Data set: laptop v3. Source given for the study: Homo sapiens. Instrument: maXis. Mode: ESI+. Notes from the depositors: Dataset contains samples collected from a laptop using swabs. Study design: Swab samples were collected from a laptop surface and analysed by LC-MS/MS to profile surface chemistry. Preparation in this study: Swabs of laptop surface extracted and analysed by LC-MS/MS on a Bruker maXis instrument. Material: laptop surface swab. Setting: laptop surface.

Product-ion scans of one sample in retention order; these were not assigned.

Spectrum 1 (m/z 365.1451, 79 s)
HIGH (over 33%): 233.0782	181.0835	243.1020	167.0721	283.1433	183.1192	240.0946	241.0507	293.9911	213.7859	224.1608	125.0668	236.1454	143.1193

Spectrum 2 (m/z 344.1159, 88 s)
HIGH (over 33%): 183.0997 | MID (8 to 33%): 184.1016	163.0741	105.0370	185.0801 | LOW (up to 8%): 154.0613	125.0978	329.1400	311.0823	104.8505	211.1220	115.8516	327.1732	174.0590

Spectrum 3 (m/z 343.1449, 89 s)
HIGH (over 33%): 183.0994 | MID (8 to 33%): 184.1036	163.0720	157.0807	195.0638 | LOW (up to 8%): 209.0740	95.0835	105.0368	159.0751	180.0923	167.0607	185.0051	189.9945	226.9982

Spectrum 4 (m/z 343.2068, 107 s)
HIGH (over 33%): 183.0991 | MID (8 to 33%): 184.1028	163.0759	105.0345 | LOW (up to 8%): 59.8864	111.0501	181.0847	159.9864	205.9989	165.0886	113.9332	182.0532	115.0545	165.0155

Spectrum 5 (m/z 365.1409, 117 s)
HIGH (over 33%): 365.1355 | MID (8 to 33%): 167.0688	181.0832	312.0262	195.1070	110.9600	182.7999	268.9193	205.0949	141.8938	227.9273	207.1018	221.0510	183.0977

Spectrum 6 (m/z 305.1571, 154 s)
HIGH (over 33%): 137.0600	122.0365	305.1546	181.0657	152.0634 | MID (8 to 33%): 94.0424	153.0687	138.0608	169.0654	200.0855	210.0637	123.0377	241.0872	213.0928

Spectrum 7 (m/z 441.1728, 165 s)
HIGH (over 33%): 441.1769 | MID (8 to 33%): 123.0465	223.0896	279.1212	252.1293	241.1392	146.0308	191.9147	251.1280	185.0405	197.1342	337.2629	95.0211	181.0606

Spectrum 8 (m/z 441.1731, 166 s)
HIGH (over 33%): 441.1755 | MID (8 to 33%): 241.1396	279.1200	252.1359	242.1429	439.2495	140.0523	267.1187	229.0895	200.8314	209.1173	120.9797	242.0145	253.0990

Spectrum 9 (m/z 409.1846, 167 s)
HIGH (over 33%): 409.1855	278.1631 | MID (8 to 33%): 407.1867	241.1412	223.0981	209.0815	151.0427	136.0663	243.0417	350.0879	195.1182	270.1306	385.2095	48.0562

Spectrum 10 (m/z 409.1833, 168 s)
HIGH (over 33%): 409.1834 | MID (8 to 33%): 278.1675	241.1431	267.1160	124.0382	184.0739	209.0773	407.1912	131.0839	251.1635	165.0489	202.1469	224.1039	121.0410

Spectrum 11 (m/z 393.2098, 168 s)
HIGH (over 33%): 393.2079 | MID (8 to 33%): 167.0681	151.0363	251.1194	153.0692	75.0928	141.9579	207.1094	138.0638	139.0094	249.0910	153.0215	109.1012	237.0505

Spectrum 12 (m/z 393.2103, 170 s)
HIGH (over 33%): 393.2093 | MID (8 to 33%): 151.0410	241.0839 | LOW (up to 8%): 209.0769	391.1566	234.1083	255.0961	103.0583	140.0540	374.1891	106.0615	121.0608	178.0643	279.1202

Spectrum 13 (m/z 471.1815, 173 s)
HIGH (over 33%): 471.1854	283.1535	234.0863 | MID (8 to 33%): 281.1315	161.0554	185.0437	152.0439	225.1100	140.0449	184.0763	181.0469	267.1624	97.9058	284.1530

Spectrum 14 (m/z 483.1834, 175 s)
HIGH (over 33%): 483.1809	481.2602 | MID (8 to 33%): 297.1152	283.1505	284.1546	265.0859	281.1323	137.0572	295.1173	271.0922	237.0901	210.0628	222.0722	295.1525

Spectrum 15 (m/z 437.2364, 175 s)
HIGH (over 33%): 437.2350 | MID (8 to 33%): 251.1252 | LOW (up to 8%): 249.1130	239.1217	137.0608	209.0821	331.1125	266.9890	136.0477	223.0969	305.1135	253.1381	299.0618	328.1016

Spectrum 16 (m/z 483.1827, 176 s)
HIGH (over 33%): 483.1832	481.2626 | MID (8 to 33%): 137.0593	265.0804	283.1490	281.1313	225.0958	194.0717	184.0641	207.0884	253.1196	269.1322	295.1133	193.0856

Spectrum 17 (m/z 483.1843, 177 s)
HIGH (over 33%): 483.1820	481.2625	137.0593 | MID (8 to 33%): 297.1052	119.0475	147.0429	285.1099	267.1593	225.1077	265.0850	266.1018	165.0681	222.0710	227.0770

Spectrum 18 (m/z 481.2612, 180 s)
HIGH (over 33%): 481.2614 | MID (8 to 33%): 137.0589	297.1122 | LOW (up to 8%): 237.0916	122.0361	221.0566	265.0854	267.1540	165.0652	298.1173	228.0750	222.0677	225.0978	251.0709

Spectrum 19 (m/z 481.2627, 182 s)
HIGH (over 33%): 481.2628	137.0618	267.1568	122.0372 | MID (8 to 33%): 297.1138	265.0853	166.0775	285.1113	211.0727	271.0909	222.0653	266.0877	221.0611	250.0570

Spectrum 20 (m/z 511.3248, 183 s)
HIGH (over 33%): 267.1570 | MID (8 to 33%): 265.1431	268.1621	167.0721	181.0517	207.0992	269.1527 | LOW (up to 8%): 266.1472	281.1340	194.0680	277.1326	265.0934	307.1128	249.1461

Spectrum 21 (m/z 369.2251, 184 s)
HIGH (over 33%): 369.2253	367.1744	367.2136 | MID (8 to 33%): 199.0966	251.1163	197.0759	75.0532	351.1798	146.0575	212.1027	181.0781	160.0772	163.0902	105.0665

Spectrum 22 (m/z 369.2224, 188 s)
HIGH (over 33%): 369.2234	367.2033 | MID (8 to 33%): 209.1192	349.1949	163.0695	349.1625	351.2158	163.1533	321.1843	253.0732	111.0101	183.1063	189.0591	175.0806

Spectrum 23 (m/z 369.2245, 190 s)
HIGH (over 33%): 369.2240	367.2054 | MID (8 to 33%): 351.2117	218.1290	349.2044	236.1384	99.0424	251.1269	121.0365	224.1691	209.0653	165.0257	210.0944 | LOW (up to 8%): 224.0500

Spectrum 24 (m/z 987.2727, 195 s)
HIGH (over 33%): 505.1320	506.1344 | MID (8 to 33%): 181.0484 | LOW (up to 8%): 475.1157	162.0288	123.0444	507.1331	392.1870

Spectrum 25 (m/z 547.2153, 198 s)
HIGH (over 33%): 547.2161 | MID (8 to 33%): 267.1550	167.0699	273.0929	305.1380	256.0368 | LOW (up to 8%): 283.1165	271.1026	152.0414	545.2144	275.0881	307.1501	181.0519	268.1578

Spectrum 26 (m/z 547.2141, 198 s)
HIGH (over 33%): 547.2139 | MID (8 to 33%): 267.1553	305.1304	167.0681	307.1508	171.0808	181.0480	268.1553	137.0562 | LOW (up to 8%): 303.1158	307.1068	329.7747	545.2803	208.0787

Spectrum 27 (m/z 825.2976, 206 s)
HIGH (over 33%): 825.2944	205.0486 | MID (8 to 33%): 167.0333	430.1448	415.1368	218.0536	429.1564	206.0589	219.0647	195.0919	270.0785	331.1550	165.0924	305.2042

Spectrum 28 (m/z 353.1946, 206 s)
HIGH (over 33%): 353.1954	351.1761 | MID (8 to 33%): 151.0428	334.1803	161.0611	200.0996	153.9034	148.0577	165.0439	174.0643	136.0687	236.1429	147.0831	183.0395

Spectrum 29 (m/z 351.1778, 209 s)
HIGH (over 33%): 351.1742 | MID (8 to 33%): 105.0683	349.1626	202.0786	335.2227	251.1307	145.0975	223.1309	237.1051	335.1819	119.0885	223.0865	210.2383	265.1269

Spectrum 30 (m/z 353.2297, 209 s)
HIGH (over 33%): 351.1750	353.2269	335.2133	351.2088 | MID (8 to 33%): 148.0540	333.1636	141.0635	197.1147	174.1034	117.0704	187.0588	193.1591	115.0515	220.0822

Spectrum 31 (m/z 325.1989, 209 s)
HIGH (over 33%): 325.2000 | MID (8 to 33%): 323.1784	120.0453	207.0835	107.0825	281.1767	198.0762	279.1558	295.1610	148.0904	305.1967 | LOW (up to 8%): 161.0521	209.0638	96.9968

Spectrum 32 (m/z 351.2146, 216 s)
HIGH (over 33%): 351.2114 | MID (8 to 33%): 333.2093	134.0419	186.0648	349.2005	333.1673	174.9757	231.1812	173.1052	207.1505	247.1582	105.0297	196.1055	105.0705

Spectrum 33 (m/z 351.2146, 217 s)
HIGH (over 33%): 351.2128 | MID (8 to 33%): 333.2014	235.0943	349.1965	167.0669 | LOW (up to 8%): 293.1652	349.1583	209.1212	185.1003	195.1069	333.1658	151.0743	117.0740	251.1278

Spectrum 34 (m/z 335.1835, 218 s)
HIGH (over 33%): 335.1804 | MID (8 to 33%): 195.1029	333.1417	107.0536	333.1700	158.9768	145.1000	181.0589	121.0190	283.1407	137.0608	199.0878	179.0685	202.0641

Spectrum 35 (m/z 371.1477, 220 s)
HIGH (over 33%): 167.0683	261.0899	247.0792	187.0728	105.0705	246.0742	281.1200	172.0489 | MID (8 to 33%): 207.0736	191.0818	278.0907	279.0550	151.0412	206.0708

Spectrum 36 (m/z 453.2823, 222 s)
HIGH (over 33%): 453.2827	451.2655 | MID (8 to 33%): 435.2685	249.1435	436.2745 | LOW (up to 8%): 279.1285	335.1436	351.1633	268.1564	290.1058	433.2637	301.1030	188.9509	206.1183

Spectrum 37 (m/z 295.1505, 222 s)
HIGH (over 33%): 295.1513	105.0698 | MID (8 to 33%): 232.1342	225.0928	150.0636	179.1322	277.1331	175.1122	195.1012	91.0565	211.0719	106.9786	185.0975	114.0923

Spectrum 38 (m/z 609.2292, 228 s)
HIGH (over 33%): 609.2318	167.0710	412.1474	181.0488 | MID (8 to 33%): 410.1350	607.3104	153.0576	177.0555	381.2362	137.0564	145.0644	175.1123	355.1036	381.1392

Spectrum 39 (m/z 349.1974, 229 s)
HIGH (over 33%): 349.2014 | MID (8 to 33%): 347.1821	267.2980	109.0559	145.0594	175.0968	179.1060	108.0877	175.0743	199.0909	234.1569	132.0579	171.0993	193.1621

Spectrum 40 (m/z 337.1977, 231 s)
HIGH (over 33%): 337.1995 | MID (8 to 33%): 335.1818	142.0788	247.0772	335.1432 | LOW (up to 8%): 319.1991	180.0894	181.1022	115.0533	107.0489	101.1274	295.1889	109.0667	163.1131

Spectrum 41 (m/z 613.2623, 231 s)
HIGH (over 33%): 167.0703	441.1564 | MID (8 to 33%): 611.3328	181.0485	386.1316	233.0780	193.1189	173.0596	263.1232	297.1148	168.0733	351.2136	495.2710	135.0793

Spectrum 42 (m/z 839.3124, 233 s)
HIGH (over 33%): 167.0706	181.0491 | MID (8 to 33%): 233.0792	137.0601	417.1549	173.0616	105.0710	205.0482	107.0535	235.0963	357.1359	179.0714	323.0868	429.1467

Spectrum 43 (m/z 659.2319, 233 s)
HIGH (over 33%): 181.0505 | MID (8 to 33%): 167.0715	153.0547	182.0517	349.1967	107.0485 | LOW (up to 8%): 351.2144	235.0944	201.0568	343.1009	140.0471	195.0654	251.0700	175.0738

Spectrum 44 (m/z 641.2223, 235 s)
HIGH (over 33%): 167.0726	181.0502	335.1833	173.0611 | MID (8 to 33%): 115.0542	151.0734	103.0525	123.0485	386.1452	184.0751	351.2146	123.0816	417.1591	387.1426

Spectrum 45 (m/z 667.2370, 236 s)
HIGH (over 33%): 667.2349	351.2116	440.1445	352.2162 | MID (8 to 33%): 665.4100	249.1080	665.3763	167.0720	335.1791	149.0574	425.1191	426.1236	151.0362	173.0985

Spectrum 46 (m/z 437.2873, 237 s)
HIGH (over 33%): 437.2856	435.2378 | MID (8 to 33%): 419.2832	149.0646	421.2158 | LOW (up to 8%): 235.0966	183.1252	148.1168	421.2864	165.0588	391.2171	214.0761	182.9960	195.0013

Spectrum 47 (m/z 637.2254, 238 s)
HIGH (over 33%): 637.2276	440.1457	635.2100 | MID (8 to 33%): 441.1575	635.3810	408.1126	335.1797	207.0990	425.1170	365.1894	635.3389	105.0688	605.1742	221.1135

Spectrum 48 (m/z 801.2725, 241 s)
HIGH (over 33%): 801.2731	399.1451	385.1248 | MID (8 to 33%): 183.1120	181.0516	195.0975	145.0618	131.0471	169.0934	409.2369	201.0562	191.0749	408.1132	256.0667

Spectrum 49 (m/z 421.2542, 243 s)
HIGH (over 33%): 421.2510 | MID (8 to 33%): 419.2401	167.0706	115.0516	205.0817	121.0649	284.0650	159.0847	91.0528	405.2201	190.0625	377.2286	361.2197 | LOW (up to 8%): 400.9471

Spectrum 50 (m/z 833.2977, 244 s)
HIGH (over 33%): 833.3015	205.0459 | MID (8 to 33%): 175.0373	831.2801	191.0714	145.1024	131.0826	429.1463	167.0674	435.2735	218.0559	181.0467	217.1046	315.2009

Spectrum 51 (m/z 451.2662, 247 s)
HIGH (over 33%): 451.2665	335.1854 | MID (8 to 33%): 449.2580	349.1986	378.2041	433.2570	249.1152	394.2249	377.1881	336.1853	123.0819	109.0641	171.1026	431.2365

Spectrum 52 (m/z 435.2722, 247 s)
HIGH (over 33%): 435.2695 | MID (8 to 33%): 433.2156 | LOW (up to 8%): 335.1850	433.2558	417.2620	418.2617	251.1550	251.1277	167.0697	417.2551	186.0213	177.0545	93.0753	401.1898

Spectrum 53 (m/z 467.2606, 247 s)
HIGH (over 33%): 251.1256	465.2762	467.2654	293.1370 | MID (8 to 33%): 464.2698	233.1149	265.1418	395.2296	191.1015	137.0547	107.0898	291.1774	143.1100	195.1013

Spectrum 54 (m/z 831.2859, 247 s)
HIGH (over 33%): 205.0483	175.0373	831.2829 | MID (8 to 33%): 634.2008	453.1420	439.1325	177.0921	209.1146	167.0704	193.1048	427.1354	205.1034	437.2582	179.0694

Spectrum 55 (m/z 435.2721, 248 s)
HIGH (over 33%): 435.2709 | MID (8 to 33%): 417.2473	433.2539 | LOW (up to 8%): 319.1531	377.2345	177.0923	251.1231	159.1191	333.2021	251.1574	353.1003	317.1357	419.2745	335.1910

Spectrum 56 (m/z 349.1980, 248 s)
HIGH (over 33%): 349.1973 | MID (8 to 33%): 251.1278 | LOW (up to 8%): 347.1790	347.2111	152.0790	148.9384	139.0444	162.9706	227.0678	145.0784	255.1085	295.0619	121.0625	71.0407

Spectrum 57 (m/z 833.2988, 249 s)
HIGH (over 33%): 833.2963	175.0378	205.0458	831.2803	435.2647	181.0489	421.1328	167.0695 | MID (8 to 33%): 201.1280	429.1448	177.0922	135.0821	495.3084	179.0704

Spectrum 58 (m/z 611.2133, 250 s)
HIGH (over 33%): 323.0923	191.0714	355.1142	181.0489	167.0709	252.0784	261.1090	153.0557	293.0821	137.0587	208.0740	353.1062	387.1458	165.0558

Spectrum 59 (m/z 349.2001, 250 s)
HIGH (over 33%): 349.1966 | MID (8 to 33%): 333.2002	251.1224	347.2235	131.0831	178.0005	290.1808	180.1106	147.0479	243.0240	267.1256	334.1590	189.1235	228.1316

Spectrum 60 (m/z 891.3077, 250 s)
HIGH (over 33%): 205.0463	167.0729	417.1589	195.0996	181.0455	131.0870	451.2447	453.1469	394.2304 | MID (8 to 33%): 105.0725	175.1127	219.1373	385.1334	255.1411

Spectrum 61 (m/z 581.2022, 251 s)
HIGH (over 33%): 579.3477 | MID (8 to 33%): 323.0942	355.1161	578.3355	295.0957	521.3041	465.2896	153.0546	335.1716	381.2299	267.1558	235.0728	347.1786	523.3215

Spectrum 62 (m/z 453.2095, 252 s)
HIGH (over 33%): 451.2643 | MID (8 to 33%): 453.2097	165.0880	189.1302	335.1872	251.1224	291.1610	209.0781	107.0869	309.1652	109.0662	265.1076	268.1341	209.1071

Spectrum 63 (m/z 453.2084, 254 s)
HIGH (over 33%): 453.2106	451.2667 | MID (8 to 33%): 261.1078	379.2305	450.2407	163.0775	305.1647	251.1195	193.0791	228.9976	435.2372	393.2143	151.1182	186.1627

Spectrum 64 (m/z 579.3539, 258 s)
HIGH (over 33%): 579.3467	577.3326 | MID (8 to 33%): 465.2815	463.2681	461.2448	161.0978	363.2126	521.3008	337.1996	464.2705	267.1553	437.2484	559.3087	563.3503

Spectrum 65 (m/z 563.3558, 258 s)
HIGH (over 33%): 563.3502	561.3336 | MID (8 to 33%): 167.0715	363.2116	547.3600	447.2690 | LOW (up to 8%): 473.2903	263.1267	133.0616	546.3412	184.0727	293.1750	561.2811	449.2243

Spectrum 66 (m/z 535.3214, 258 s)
HIGH (over 33%): 535.3199	533.3059 | MID (8 to 33%): 379.2142	420.2175	251.1273	517.3124	335.1670	477.2515	290.2167	211.0871	377.2061	189.0933	517.2735	421.2597

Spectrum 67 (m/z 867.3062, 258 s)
HIGH (over 33%): 181.0499	385.1243	641.2254	191.0702	167.0712 | MID (8 to 33%): 173.0594	182.0494	207.0734	136.0894	289.1786	193.0485	417.1556	387.1400	141.0659

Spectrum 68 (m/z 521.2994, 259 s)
HIGH (over 33%): 521.3071	519.3177	519.2974 | MID (8 to 33%): 518.3094	363.1704	261.1084	463.3044	139.1101	107.0857	181.1260	165.1330	267.1580	304.1624	191.1016

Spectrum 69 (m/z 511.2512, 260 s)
HIGH (over 33%): 511.2546	509.2297 | MID (8 to 33%): 152.0610	338.0926	363.2108	251.1601	107.0837	509.2874	430.0623	211.1348	457.2763	162.1391	289.1068	121.0825

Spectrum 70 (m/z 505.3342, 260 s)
HIGH (over 33%): 505.3308 | MID (8 to 33%): 267.1572	503.2980	297.1288	125.0964	193.1177	277.1765	251.1316	279.1133	389.2044	503.1580 | LOW (up to 8%): 127.1096	365.1971	157.1020

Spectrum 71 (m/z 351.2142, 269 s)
HIGH (over 33%): 351.2130 | MID (8 to 33%): 349.2070	126.0202	121.0366	348.1855	165.0907	275.1179	265.1452	101.0274	108.1110	176.1561	267.1289	143.0736	212.1344

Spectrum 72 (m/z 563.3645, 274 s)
HIGH (over 33%): 563.3622	561.3350 | MID (8 to 33%): 447.2698	547.3584	335.1769 | LOW (up to 8%): 291.1560	363.2119	507.3101	449.2894	267.1535	149.0927	491.3003	561.4326	193.1141

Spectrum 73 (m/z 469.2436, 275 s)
HIGH (over 33%): 469.2396 | MID (8 to 33%): 467.2698	352.1822	119.0843	167.0744	175.0363	149.0901	225.1074	128.0689	147.0758	233.0773	406.1364	153.0903	241.1544

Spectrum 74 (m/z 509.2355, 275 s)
HIGH (over 33%): 509.2380	507.2980 | MID (8 to 33%): 506.3267	131.0890	149.0899	105.0738	209.0888	107.0875	249.1483	325.2022	507.2311	159.1150	435.2495	365.1897

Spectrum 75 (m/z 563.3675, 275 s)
HIGH (over 33%): 563.3593	561.3353 | MID (8 to 33%): 447.2668	491.2916	505.3028	448.2827	251.1283	449.2882 | LOW (up to 8%): 560.3350	163.0758	149.0624	121.1023	306.1693	341.1555

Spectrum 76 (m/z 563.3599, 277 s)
HIGH (over 33%): 563.3571 | MID (8 to 33%): 561.3399	447.2708	545.3506 | LOW (up to 8%): 163.0749	193.0896	419.2381	317.1763	277.1789	193.1188	363.2082	505.3117	251.1238	191.1076

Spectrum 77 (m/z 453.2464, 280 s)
HIGH (over 33%): 453.2428	451.2665	209.1121 | MID (8 to 33%): 95.0870	439.2352	211.0967	157.0994	121.1033	265.1429	324.2514	441.7072	163.1112	277.1811	199.0401

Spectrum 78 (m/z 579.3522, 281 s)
HIGH (over 33%): 579.3493	577.3344	379.2057	463.2678	363.2151 | MID (8 to 33%): 437.2491	521.3050	407.2347	461.2484	267.1533	277.1752	361.2024	319.1885	117.0660

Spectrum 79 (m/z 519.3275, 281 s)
HIGH (over 33%): 519.3247 | MID (8 to 33%): 517.3082	517.2656	503.3329	419.2343 | LOW (up to 8%): 462.2632	461.2487	377.1841	291.1927	391.2390	362.2030	375.2436	133.1041	361.1646

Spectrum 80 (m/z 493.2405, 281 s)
HIGH (over 33%): 249.1091	493.2423	491.2907	490.2878 | MID (8 to 33%): 319.1479	167.0664	293.1660	306.1502	165.0258	211.0872	275.1245	105.0690	153.0880	490.3604

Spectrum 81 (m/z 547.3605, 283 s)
HIGH (over 33%): 547.3577	545.3398 | MID (8 to 33%): 279.1574	251.1201	503.2942	291.1504	157.0877	387.2394	227.1265	277.1814	289.1715	307.1678	125.0888	137.0546

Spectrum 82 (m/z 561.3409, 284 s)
HIGH (over 33%): 561.3382	559.3260	363.2145	447.2658	227.1269 | MID (8 to 33%): 279.1588	445.2554	267.1573	235.1315	193.1344	443.2464	505.3156	191.1019	279.0868

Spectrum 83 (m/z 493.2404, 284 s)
HIGH (over 33%): 493.2389 | MID (8 to 33%): 491.2850	490.2960	105.0682	167.0628	351.2121	109.0653	211.0639	157.1020	249.1093	421.2090	306.1389 | LOW (up to 8%): 289.1450	107.0857

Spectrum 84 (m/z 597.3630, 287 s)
HIGH (over 33%): 597.3586 | MID (8 to 33%): 595.3434	409.2570	351.2117	261.1047	165.0867	439.2305	421.2286	249.1540	203.1038	339.1447	379.2087	481.2804 | LOW (up to 8%): 229.1287

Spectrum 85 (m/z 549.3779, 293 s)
HIGH (over 33%): 549.3727	547.3614 | MID (8 to 33%): 431.2800 | LOW (up to 8%): 279.1539	433.2931	107.0879	175.1123	529.3512	161.1025	375.2478	323.1838	447.2648	475.2701	393.2204

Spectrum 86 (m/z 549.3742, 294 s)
HIGH (over 33%): 549.3738	547.3600 | MID (8 to 33%): 193.1194	249.1414 | LOW (up to 8%): 433.2932	431.2746	166.0994	277.1816	546.3390	449.2776	445.2526	361.2321	387.2729	309.1574

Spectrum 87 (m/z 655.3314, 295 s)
HIGH (over 33%): 655.3358	653.3395 | MID (8 to 33%): 652.3787	409.2245	211.0922	467.2228	249.1470	337.1972	109.0621	345.1569	245.0339	439.2313	495.2500	638.0974

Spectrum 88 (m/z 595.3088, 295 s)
HIGH (over 33%): 595.3090	593.3318	209.0766	377.1947	267.1532 | MID (8 to 33%): 409.2165	537.2941	593.4114	247.1264	123.0754	436.2144	336.2015	335.1891	355.1664

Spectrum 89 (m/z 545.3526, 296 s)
HIGH (over 33%): 545.3483	359.2358	543.3257 | MID (8 to 33%): 125.0969	369.2295	218.1417	171.1070	430.2649	472.3326	529.3440	121.0966	229.1479	279.1602	431.2747

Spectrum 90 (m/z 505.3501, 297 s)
HIGH (over 33%): 505.3447	503.3003	267.1519 | MID (8 to 33%): 335.1790	149.0941	121.1002	488.3093	489.3000	131.0840	293.1354	485.3341	279.1555	319.1832	421.2283

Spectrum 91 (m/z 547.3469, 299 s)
HIGH (over 33%): 547.3521	545.3419 | MID (8 to 33%): 487.3211	431.2809	345.2054	449.2834	279.1585	359.2179 | LOW (up to 8%): 249.1472	431.2749	531.3572	307.1468	333.2010	207.1049
